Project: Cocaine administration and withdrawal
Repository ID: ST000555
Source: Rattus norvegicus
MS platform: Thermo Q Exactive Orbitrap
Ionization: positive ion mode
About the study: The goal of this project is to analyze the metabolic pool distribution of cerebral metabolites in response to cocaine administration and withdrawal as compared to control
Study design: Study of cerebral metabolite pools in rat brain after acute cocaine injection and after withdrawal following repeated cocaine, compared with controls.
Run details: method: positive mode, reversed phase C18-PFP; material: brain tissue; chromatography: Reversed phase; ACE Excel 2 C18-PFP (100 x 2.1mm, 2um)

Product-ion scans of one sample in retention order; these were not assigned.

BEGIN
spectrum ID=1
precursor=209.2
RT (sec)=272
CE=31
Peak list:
134.1,100; 135.1,23; 133.2,16
END

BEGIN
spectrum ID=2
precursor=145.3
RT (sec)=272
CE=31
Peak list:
85.1,100; 127.0,51; 86.1,6; 103.2,5; 99.1,4
101.0,2
END

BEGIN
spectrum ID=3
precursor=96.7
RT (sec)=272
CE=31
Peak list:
55.2,100; 69.2,73; 79.1,54; 68.1,17; 55.9,9
END

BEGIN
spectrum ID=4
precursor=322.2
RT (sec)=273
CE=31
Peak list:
276.2,100; 259.2,19; 277.2,17; 278.2,15; 193.1,12
305.1,12; 152.1,9; 161.2,5; 287.3,4; 304.0,4
263.2,4; 260.3,3; 142.2,3; 164.1,3; 181.1,3
217.2,3; 279.2,3; 203.2,2; 306.1,2; 261.3,2
245.2,2; 210.1,2
END

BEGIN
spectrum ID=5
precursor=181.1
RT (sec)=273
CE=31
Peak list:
134.2,100; 133.2,62; 135.1,23; 149.0,16; 163.1,7
132.3,5; 162.0,4; 138.1,3; 161.1,2; 152.1,1
136.2,1; 164.1,1
END

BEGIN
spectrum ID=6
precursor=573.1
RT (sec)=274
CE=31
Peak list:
350.7,100; 320.4,81; 221.0,76; 339.8,71; 349.8,71
300.2,69; 317.7,69; 344.0,69; 388.0,64; 295.6,63
383.6,61; 328.8,59; 305.9,59; 273.6,58; 361.4,56
291.3,56; 270.7,55; 229.7,54; 553.3,53; 335.1,53
306.7,51; 285.7,49
END

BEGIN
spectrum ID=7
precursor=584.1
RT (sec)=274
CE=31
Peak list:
349.8,100; 339.6,99; 335.1,92; 221.1,91; 285.5,87
320.6,80; 344.1,79; 361.6,78; 295.6,75; 273.6,73
291.2,73; 317.6,72; 355.0,71; 329.4,62; 305.9,61
364.4,61; 270.8,61; 365.8,59; 383.5,58; 564.4,57
350.7,57; 314.8,57
END

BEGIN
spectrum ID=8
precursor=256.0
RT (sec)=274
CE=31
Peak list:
237.1,100; 223.0,56; 239.1,54; 238.2,52; 227.0,29
209.1,24; 213.0,20; 224.0,20; 211.1,19; 256.2,15
210.0,15; 228.2,13; 199.0,12; 219.1,12; 229.1,12
225.0,11; 241.0,10; 212.0,9; 130.2,8; 214.1,8
194.1,7; 243.0,7
END

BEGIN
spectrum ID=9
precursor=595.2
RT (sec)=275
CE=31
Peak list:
344.0,100; 221.1,97; 361.7,88; 314.7,88; 355.0,85
317.7,85; 273.5,81; 339.7,79; 320.5,69; 364.6,67
295.7,65; 300.2,63; 328.8,62; 409.9,61; 564.4,60
264.9,60; 350.4,60; 335.1,58; 291.2,58; 251.4,56
329.6,54; 285.9,53
END

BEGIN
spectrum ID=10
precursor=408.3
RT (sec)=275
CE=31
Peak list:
362.3,100; 306.2,44; 173.1,26; 363.3,24; 316.2,15
288.2,15; 334.2,10; 253.2,9; 307.2,8; 345.3,8
289.2,7; 271.1,5; 317.2,4; 174.1,3; 290.2,3
390.3,2; 344.5,2; 208.1,2; 346.3,2; 352.2,2
335.2,2; 254.2,2
END

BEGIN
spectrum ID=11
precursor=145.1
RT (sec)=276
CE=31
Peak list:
85.1,100; 127.0,54; 86.1,6; 103.2,5; 99.1,4
101.0,1
END

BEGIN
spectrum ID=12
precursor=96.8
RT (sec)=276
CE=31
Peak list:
69.2,100; 55.2,69; 79.1,24; 68.3,10; 67.0,4
97.1,2
END

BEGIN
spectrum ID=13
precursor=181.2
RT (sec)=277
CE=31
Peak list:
134.2,100; 133.2,60; 135.1,27; 149.0,22; 163.1,6
132.3,4; 162.0,4; 136.2,2; 164.2,2; 161.0,2
138.2,2
END

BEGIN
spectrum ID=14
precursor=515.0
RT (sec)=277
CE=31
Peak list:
372.6,100; 361.7,93; 317.7,81; 398.6,78; 328.6,77
339.8,77; 383.7,70; 354.9,68; 329.5,59; 504.5,59
221.2,56; 363.2,54; 394.5,53; 416.4,52; 306.8,50
344.1,49; 350.8,49; 300.3,47; 345.9,45; 405.7,45
251.7,45; 314.9,44
END

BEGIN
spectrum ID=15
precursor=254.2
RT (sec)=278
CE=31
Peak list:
237.1,100; 235.1,2; 219.1,1; 225.2,1
END

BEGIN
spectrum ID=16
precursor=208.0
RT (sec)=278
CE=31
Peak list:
189.0,100; 179.0,74; 175.0,73; 190.2,71; 191.2,70
133.1,39; 151.0,36; 181.2,34; 153.1,32; 176.0,31
180.1,31; 167.2,25; 177.0,22; 161.1,22; 138.1,22
164.3,21; 165.2,21; 139.2,20; 135.1,17; 163.0,15
162.1,14; 166.1,13
END

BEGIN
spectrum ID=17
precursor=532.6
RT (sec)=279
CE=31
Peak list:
372.5,100; 361.7,96; 339.7,82; 317.6,70; 328.7,66
416.4,64; 398.6,58; 344.0,55; 295.6,52; 350.7,49
383.6,44; 410.5,44; 306.7,42; 354.6,41; 314.9,40
522.2,40; 363.3,38; 425.0,38; 221.1,38; 243.0,37
300.1,37; 407.3,33
END

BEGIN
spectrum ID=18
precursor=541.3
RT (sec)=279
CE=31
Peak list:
372.6,100; 350.9,90; 328.6,69; 398.7,65; 339.8,60
361.9,56; 300.1,52; 221.2,50; 243.1,50; 317.8,50
407.5,48; 363.4,44; 381.1,41; 354.7,41; 389.9,39
295.8,36; 516.9,36; 344.3,36; 383.6,35; 349.8,35
329.6,33; 401.8,33
END

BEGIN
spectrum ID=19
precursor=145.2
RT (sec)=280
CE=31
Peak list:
85.1,100; 127.0,49; 86.1,6; 103.1,4; 99.1,3
101.0,1
END

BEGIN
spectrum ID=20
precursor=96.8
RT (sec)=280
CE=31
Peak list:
69.1,100; 55.1,90; 79.1,44; 97.2,5
END

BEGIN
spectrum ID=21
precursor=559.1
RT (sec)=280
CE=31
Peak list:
372.3,100; 328.5,89; 398.7,80; 339.7,72; 380.9,65
543.2,61; 389.8,60; 314.7,59; 394.7,55; 407.3,55
221.1,48; 405.8,48; 534.5,45; 416.2,45; 350.6,45
365.8,43; 344.2,41; 265.1,41; 337.0,41; 317.8,40
306.9,40; 383.6,40
END

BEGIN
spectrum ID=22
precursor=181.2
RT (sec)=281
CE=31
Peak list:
134.1,100; 133.1,65; 135.1,24; 149.0,20; 163.1,9
162.1,5; 132.1,4; 161.0,2; 136.2,2; 138.2,2
164.1,2; 153.2,1; 152.2,1
END

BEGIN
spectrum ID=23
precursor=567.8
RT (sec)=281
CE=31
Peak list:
372.4,100; 350.6,70; 383.8,66; 361.6,66; 344.0,58
416.4,53; 354.7,52; 317.7,50; 314.8,48; 221.1,47
407.5,46; 339.6,42; 265.0,42; 328.8,41; 300.2,40
329.5,37; 394.6,37; 199.2,36; 295.8,34; 222.1,32
393.3,31; 325.1,31
END

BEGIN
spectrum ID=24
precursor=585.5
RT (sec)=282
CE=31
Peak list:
339.7,100; 350.7,81; 398.7,75; 349.7,72; 361.5,72
569.8,72; 372.8,70; 380.9,67; 343.9,62; 384.5,58
328.6,57; 564.3,56; 306.8,54; 383.6,54; 372.1,54
394.7,53; 329.6,51; 335.2,51; 295.8,50; 573.0,50
243.0,49; 317.6,49
END

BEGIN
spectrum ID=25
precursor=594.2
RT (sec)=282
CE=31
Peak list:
339.7,100; 372.5,90; 317.7,86; 344.2,79; 221.2,73
578.5,73; 329.4,71; 383.7,71; 295.7,69; 328.7,69
350.5,68; 398.8,67; 366.0,60; 394.6,58; 361.7,58
354.8,56; 345.8,54; 569.6,52; 416.0,52; 306.8,47
333.1,46; 314.8,45
END

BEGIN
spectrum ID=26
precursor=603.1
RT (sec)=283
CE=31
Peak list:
398.7,100; 361.7,71; 350.6,70; 317.7,69; 366.0,64
372.3,63; 329.0,63; 339.7,62; 344.2,62; 383.6,61
265.1,56; 320.4,51; 300.3,49; 363.4,49; 373.0,48
221.2,47; 295.8,47; 306.7,44; 587.3,43; 251.6,41
590.7,40; 345.9,40
END

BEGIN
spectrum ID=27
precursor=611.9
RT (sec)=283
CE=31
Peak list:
317.8,100; 354.9,92; 350.8,77; 387.9,75; 372.7,72
339.7,70; 595.9,63; 221.2,62; 333.2,62; 383.6,60
344.0,59; 366.1,55; 361.6,55; 295.6,53; 393.4,52
335.3,51; 329.3,50; 399.1,49; 405.5,49; 314.8,49
590.5,49; 377.2,49
END

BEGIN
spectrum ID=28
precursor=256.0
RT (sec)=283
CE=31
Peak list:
239.2,100
END

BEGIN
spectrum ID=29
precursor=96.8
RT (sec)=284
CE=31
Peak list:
55.2,100; 79.1,53; 69.1,42; 67.1,5; 80.1,4
END

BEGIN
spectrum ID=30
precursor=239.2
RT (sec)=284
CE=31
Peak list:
147.1,100; 175.2,92; 133.1,24; 221.1,22; 176.2,20
148.2,15; 188.1,6; 222.1,5; 134.1,3; 206.1,2
163.2,2; 179.2,2; 207.1,2; 135.2,2; 193.2,2
203.0,1; 165.2,1; 189.2,1; 191.2,1
END

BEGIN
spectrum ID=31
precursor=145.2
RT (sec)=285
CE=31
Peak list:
85.1,100; 127.1,52; 86.1,7; 103.2,5; 99.2,4
101.1,2; 113.2,1
END

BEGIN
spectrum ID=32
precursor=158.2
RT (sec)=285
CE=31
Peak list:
102.1,100; 116.1,5; 103.2,5; 57.2,3; 158.2,2
END

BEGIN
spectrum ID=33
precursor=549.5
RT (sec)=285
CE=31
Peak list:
437.7,100; 380.8,96; 389.7,85; 372.1,78; 350.9,75
364.2,71; 339.9,66; 221.1,65; 354.8,64; 529.1,61
433.7,61; 361.6,60; 430.5,59; 398.6,56; 451.3,56
536.2,55; 356.7,48; 314.9,44; 416.1,44; 363.1,43
383.4,41; 319.3,38
END

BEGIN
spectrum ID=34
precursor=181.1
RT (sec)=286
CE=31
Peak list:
134.1,100; 133.1,61; 135.1,19; 149.0,10; 163.1,6
162.1,5; 132.1,3; 161.1,2; 138.2,2; 116.1,1
152.1,1; 153.1,1
END

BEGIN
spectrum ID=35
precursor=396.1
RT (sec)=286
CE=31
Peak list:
153.1,100; 350.1,55; 377.2,55; 264.5,36; 378.1,25
351.0,23; 212.1,21; 379.0,21; 367.1,20; 273.0,19
379.9,19; 363.2,18; 349.1,17; 364.1,17; 265.1,16
365.0,15; 352.1,15; 334.9,15; 166.2,14; 219.1,14
353.2,14; 337.3,12
END

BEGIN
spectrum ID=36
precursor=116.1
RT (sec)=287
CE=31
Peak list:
70.1,100; 84.0,15; 88.0,1; 98.1,1; 116.2,1
97.0,1
END

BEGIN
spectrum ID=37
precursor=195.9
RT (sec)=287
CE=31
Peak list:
164.0,100; 163.1,58; 177.0,50; 139.2,47; 151.2,42
178.1,38; 154.1,37; 137.2,22; 149.2,18; 167.1,17
179.1,15; 168.1,12; 135.2,10; 133.2,10; 152.2,9
150.3,9; 138.1,9; 89.2,9; 153.1,9; 109.3,8
165.1,7; 134.3,6
END

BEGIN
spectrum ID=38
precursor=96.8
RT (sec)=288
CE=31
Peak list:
55.2,100; 69.1,81; 79.2,55; 87.2,10; 65.2,10
57.1,9
END

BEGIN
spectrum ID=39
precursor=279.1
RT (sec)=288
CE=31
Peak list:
201.1,100; 202.1,11; 279.1,9; 219.1,3; 221.3,3
204.8,2; 261.0,1; 247.1,1
END

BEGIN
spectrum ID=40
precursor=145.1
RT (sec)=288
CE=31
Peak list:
85.1,100; 127.1,55; 86.2,6; 103.1,5; 99.2,4
101.0,2; 98.1,1
END

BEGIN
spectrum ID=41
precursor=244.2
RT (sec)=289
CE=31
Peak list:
226.2,100; 227.1,1; 199.1,1; 198.0,1; 170.2,1
END

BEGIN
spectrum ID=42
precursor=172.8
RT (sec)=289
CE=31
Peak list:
141.0,100; 158.8,1; 155.1,1; 154.1,1
END

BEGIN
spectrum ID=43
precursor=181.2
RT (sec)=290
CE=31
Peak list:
134.1,100; 133.2,61; 135.1,25; 149.0,17; 163.1,6
132.3,5; 162.1,4; 161.0,3; 136.1,2; 164.1,1
138.2,1; 152.2,1
END

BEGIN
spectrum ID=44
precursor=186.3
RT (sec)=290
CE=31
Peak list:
110.1,100; 167.1,75; 168.2,62; 169.1,58; 130.1,44
154.0,21; 126.1,15; 153.1,15; 140.2,14; 111.1,13
139.1,13; 157.1,13; 149.2,12; 143.1,11; 155.0,11
123.2,10; 158.2,10; 141.1,10; 159.1,9; 170.0,8
156.2,8; 129.1,5
END

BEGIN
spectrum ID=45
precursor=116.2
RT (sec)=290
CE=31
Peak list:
70.1,100; 84.0,14; 88.2,2; 71.1,1; 85.1,1
116.2,1; 98.1,1
END

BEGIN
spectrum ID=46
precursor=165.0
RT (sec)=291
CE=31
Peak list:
133.0,100; 132.0,12; 133.9,5; 118.0,2; 150.9,1
END

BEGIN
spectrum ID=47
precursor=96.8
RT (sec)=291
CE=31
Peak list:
69.2,100; 55.2,96; 79.2,32; 68.5,11; 67.0,7
56.1,5
END

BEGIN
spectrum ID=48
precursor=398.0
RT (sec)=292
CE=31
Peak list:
379.1,100; 294.4,57; 365.1,53; 380.3,45; 351.0,35
354.2,31; 352.2,25; 361.1,23; 366.0,23; 353.2,23
367.0,22; 381.3,20; 323.1,17; 369.1,16; 279.1,16
398.3,16; 355.0,15; 337.2,12; 370.3,12; 333.2,11
338.1,11; 341.4,11
END

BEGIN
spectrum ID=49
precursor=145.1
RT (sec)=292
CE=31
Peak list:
85.1,100; 127.1,53; 86.2,6; 103.1,5; 99.2,4
101.1,2; 98.3,1
END

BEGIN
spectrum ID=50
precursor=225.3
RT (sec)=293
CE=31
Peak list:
100.1,100; 143.2,6; 101.1,4; 83.1,3; 133.2,2
207.2,2; 197.1,1
END

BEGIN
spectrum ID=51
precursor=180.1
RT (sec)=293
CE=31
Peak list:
134.1,100; 133.2,94; 135.2,21; 163.1,18; 132.1,13
162.1,12; 161.1,6; 138.2,4; 152.2,4; 147.0,3
151.1,3; 149.1,2; 148.0,2; 145.1,2; 121.2,2
137.2,1; 109.2,1; 119.2,1; 123.2,1; 159.9,1
END

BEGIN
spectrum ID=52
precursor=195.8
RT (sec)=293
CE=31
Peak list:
163.1,100; 177.0,92; 164.1,91; 151.1,77; 154.1,70
178.1,52; 137.1,42; 149.1,28; 167.1,25; 135.1,20
179.1,16; 89.1,15; 150.4,14; 139.2,14; 168.1,14
138.2,14; 133.1,13; 153.0,13; 152.2,11; 159.2,9
136.1,9; 123.1,8
END

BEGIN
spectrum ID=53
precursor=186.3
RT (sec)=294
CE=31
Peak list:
71.1,100; 57.1,72; 110.1,69; 85.2,60; 167.1,59
169.1,50; 168.2,43; 154.1,20; 153.1,17; 140.2,15
123.1,15; 111.1,10; 126.1,8; 139.1,8; 155.1,8
157.1,7; 151.1,7; 99.1,7; 158.1,6; 113.0,6
143.0,6; 149.2,5
END

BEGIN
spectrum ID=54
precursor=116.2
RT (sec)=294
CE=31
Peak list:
70.1,100; 84.1,13; 116.2,2; 88.2,1; 71.1,1
98.1,1; 85.1,1
END

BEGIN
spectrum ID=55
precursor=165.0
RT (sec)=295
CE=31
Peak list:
133.0,100; 132.1,9; 133.9,3; 118.0,1; 150.9,1
147.1,1
END

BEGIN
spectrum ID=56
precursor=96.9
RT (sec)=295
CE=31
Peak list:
69.2,100; 55.1,85; 79.2,35; 96.9,6
END

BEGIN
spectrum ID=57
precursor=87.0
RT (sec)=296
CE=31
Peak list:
69.1,100; 55.1,11; 59.2,3; 57.0,2
END

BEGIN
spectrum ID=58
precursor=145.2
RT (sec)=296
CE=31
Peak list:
85.1,100; 127.0,56; 86.2,6; 103.1,6; 99.2,5
END

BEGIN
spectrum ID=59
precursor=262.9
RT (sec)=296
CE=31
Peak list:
229.9,100; 231.1,40; 248.0,32; 245.1,19; 244.2,16
248.9,12; 263.2,10; 219.1,9; 217.1,8; 247.4,7
198.1,5; 234.1,5; 216.1,4; 235.2,4; 220.1,4
201.2,3; 233.1,3; 178.3,3; 206.3,2; 199.0,2
227.0,2; 202.2,2
END

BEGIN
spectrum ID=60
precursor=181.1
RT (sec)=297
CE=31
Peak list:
134.1,100; 133.1,57; 135.1,21; 148.9,7; 163.1,7
162.0,5; 132.2,5; 161.0,3; 164.1,1; 152.2,1
138.1,1; 136.2,1; 116.1,1
END

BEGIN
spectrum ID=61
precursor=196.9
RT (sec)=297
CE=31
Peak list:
179.1,100; 154.2,62; 178.1,54; 164.0,38; 137.1,32
151.1,26; 150.1,25; 169.1,20; 168.1,19; 165.1,17
167.0,14; 155.2,13; 153.1,11; 135.2,11; 138.1,11
152.2,10; 123.1,10; 161.2,10; 124.2,8; 109.2,7
136.1,7; 180.2,6
END

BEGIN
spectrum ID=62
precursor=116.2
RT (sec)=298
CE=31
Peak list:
70.1,100; 84.1,12; 88.2,2; 85.0,2; 116.2,2
71.1,1; 98.1,1
END

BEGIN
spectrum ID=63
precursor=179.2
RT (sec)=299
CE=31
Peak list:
109.1,100; 95.1,54; 123.1,42; 161.1,32; 119.1,32
121.1,31; 133.1,30; 81.1,20; 105.1,17; 137.2,14
135.1,13; 83.1,9; 69.1,9; 134.1,8; 132.1,7
110.1,6; 122.4,5; 179.2,5; 107.2,4; 96.2,4
67.1,4; 162.2,4
END
